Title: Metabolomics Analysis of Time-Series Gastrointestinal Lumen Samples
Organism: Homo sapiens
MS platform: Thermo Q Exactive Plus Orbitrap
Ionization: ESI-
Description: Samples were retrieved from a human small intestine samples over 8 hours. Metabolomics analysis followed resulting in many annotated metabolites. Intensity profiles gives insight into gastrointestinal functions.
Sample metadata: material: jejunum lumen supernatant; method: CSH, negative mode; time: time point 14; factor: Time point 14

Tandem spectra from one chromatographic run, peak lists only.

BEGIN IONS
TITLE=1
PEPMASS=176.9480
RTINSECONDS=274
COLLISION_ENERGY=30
94.9791 80
156.9415 999
158.9373 98
176.9484 166
END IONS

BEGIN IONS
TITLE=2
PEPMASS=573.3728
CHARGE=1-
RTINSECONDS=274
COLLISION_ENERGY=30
114.7697 691
143.0668 876
203.0720 999
362.6356 892
389.5966 783
461.2176 738
END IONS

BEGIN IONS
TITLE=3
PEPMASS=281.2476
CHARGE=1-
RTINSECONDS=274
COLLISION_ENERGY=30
116.9707 5
281.2475 999
END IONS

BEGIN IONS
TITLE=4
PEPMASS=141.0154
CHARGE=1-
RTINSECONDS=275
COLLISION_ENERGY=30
89.5783 756
95.0467 764
106.4527 999
END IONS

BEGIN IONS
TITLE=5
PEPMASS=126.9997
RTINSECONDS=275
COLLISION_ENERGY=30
75.9521 999
END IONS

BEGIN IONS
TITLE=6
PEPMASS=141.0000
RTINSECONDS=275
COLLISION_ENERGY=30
74.8327 894
77.0594 806
92.4622 905
99.5970 999
104.1499 788
112.2153 811
129.0364 867
END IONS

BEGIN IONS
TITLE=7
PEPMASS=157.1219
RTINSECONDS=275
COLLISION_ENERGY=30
75.0070 33
93.0521 106
96.9743 42
98.9374 96
113.9247 574
114.9327 42
157.1218 999
END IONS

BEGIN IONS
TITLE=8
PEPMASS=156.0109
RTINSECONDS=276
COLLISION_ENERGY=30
78.9717 16
79.9796 51
92.0489 468
156.0109 999
END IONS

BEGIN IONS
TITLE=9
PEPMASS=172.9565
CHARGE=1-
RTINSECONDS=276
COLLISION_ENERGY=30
154.9458 999
172.9564 201
END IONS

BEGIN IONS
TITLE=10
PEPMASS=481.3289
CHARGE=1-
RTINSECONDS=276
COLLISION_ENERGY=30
105.8929 693
112.0253 682
123.9892 712
309.1266 641
391.2298 999
END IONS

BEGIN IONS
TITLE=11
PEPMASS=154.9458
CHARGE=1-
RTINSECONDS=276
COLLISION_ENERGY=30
72.9915 17
92.0488 9
96.0804 9
96.9218 9
154.9458 999
END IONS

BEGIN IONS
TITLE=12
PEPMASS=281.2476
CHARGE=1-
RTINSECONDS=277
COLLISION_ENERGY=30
201.2366 7
281.2475 999
END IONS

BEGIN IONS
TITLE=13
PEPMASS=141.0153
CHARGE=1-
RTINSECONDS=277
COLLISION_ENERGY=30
79.0189 916
81.0258 974
82.9888 957
92.8879 988
95.0382 957
109.9787 999
110.8795 861
111.0338 977
121.0136 859
139.1441 910
END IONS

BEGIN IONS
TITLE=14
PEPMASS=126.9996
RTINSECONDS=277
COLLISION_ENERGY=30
102.0300 961
107.4660 999
END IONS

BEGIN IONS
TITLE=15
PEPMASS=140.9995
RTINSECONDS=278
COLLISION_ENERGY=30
73.0912 895
92.9096 864
102.9073 999
END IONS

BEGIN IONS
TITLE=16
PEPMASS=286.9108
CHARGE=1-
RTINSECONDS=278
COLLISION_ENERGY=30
154.9463 23
203.0693 23
214.9133 27
232.9235 999
END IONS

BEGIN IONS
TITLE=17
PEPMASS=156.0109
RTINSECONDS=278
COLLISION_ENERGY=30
78.9718 21
79.9798 18
92.0490 475
101.8818 10
156.0109 999
END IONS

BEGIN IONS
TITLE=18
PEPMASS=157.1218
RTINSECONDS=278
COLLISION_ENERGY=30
75.0073 48
93.0527 36
96.9748 41
98.9378 84
113.9247 526
157.1219 999
END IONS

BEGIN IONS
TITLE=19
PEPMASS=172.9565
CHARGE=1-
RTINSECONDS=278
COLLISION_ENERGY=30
154.9458 999
172.9565 200
END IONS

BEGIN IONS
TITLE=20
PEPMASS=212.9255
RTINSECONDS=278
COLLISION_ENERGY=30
92.0489 144
93.0522 192
136.0424 135
137.0457 97
140.9996 150
142.0031 198
147.0995 477
149.1151 999
156.0102 102
157.0145 127
END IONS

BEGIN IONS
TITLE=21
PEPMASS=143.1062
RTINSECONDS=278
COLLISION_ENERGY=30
84.8479 974
120.7726 935
143.1069 999
END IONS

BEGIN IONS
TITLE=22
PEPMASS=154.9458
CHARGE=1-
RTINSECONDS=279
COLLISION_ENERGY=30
72.9913 32
154.9458 999
END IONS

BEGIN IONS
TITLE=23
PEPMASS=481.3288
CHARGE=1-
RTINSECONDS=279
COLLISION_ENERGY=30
72.4644 653
148.4124 754
166.9213 607
184.0609 727
201.6576 999
263.6573 665
391.2357 972
END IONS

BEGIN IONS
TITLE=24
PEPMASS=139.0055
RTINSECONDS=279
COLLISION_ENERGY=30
82.1934 66
87.8728 51
96.9585 999
101.8073 65
131.4105 52
139.0053 228
END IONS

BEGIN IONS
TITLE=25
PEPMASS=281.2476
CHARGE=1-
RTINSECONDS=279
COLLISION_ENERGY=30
281.2475 999
281.3235 6
END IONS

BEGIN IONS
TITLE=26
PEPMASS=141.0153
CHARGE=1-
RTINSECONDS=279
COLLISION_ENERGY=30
70.9480 790
79.0407 935
79.9951 767
85.0851 802
89.9546 719
91.0938 999
101.8924 969
101.9191 863
108.1146 879
137.1359 898
END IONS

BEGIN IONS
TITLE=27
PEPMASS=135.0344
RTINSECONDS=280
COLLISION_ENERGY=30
74.0976 999
85.2571 837
END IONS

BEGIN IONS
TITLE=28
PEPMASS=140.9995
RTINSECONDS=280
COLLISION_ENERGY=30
100.3259 999
137.8906 822
END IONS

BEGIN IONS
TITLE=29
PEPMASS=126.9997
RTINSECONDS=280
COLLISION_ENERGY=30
71.6938 903
89.7746 999
95.7188 861
100.4284 880
END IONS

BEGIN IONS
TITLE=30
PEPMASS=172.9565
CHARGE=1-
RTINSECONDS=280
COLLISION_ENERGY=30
154.9458 999
172.9564 207
END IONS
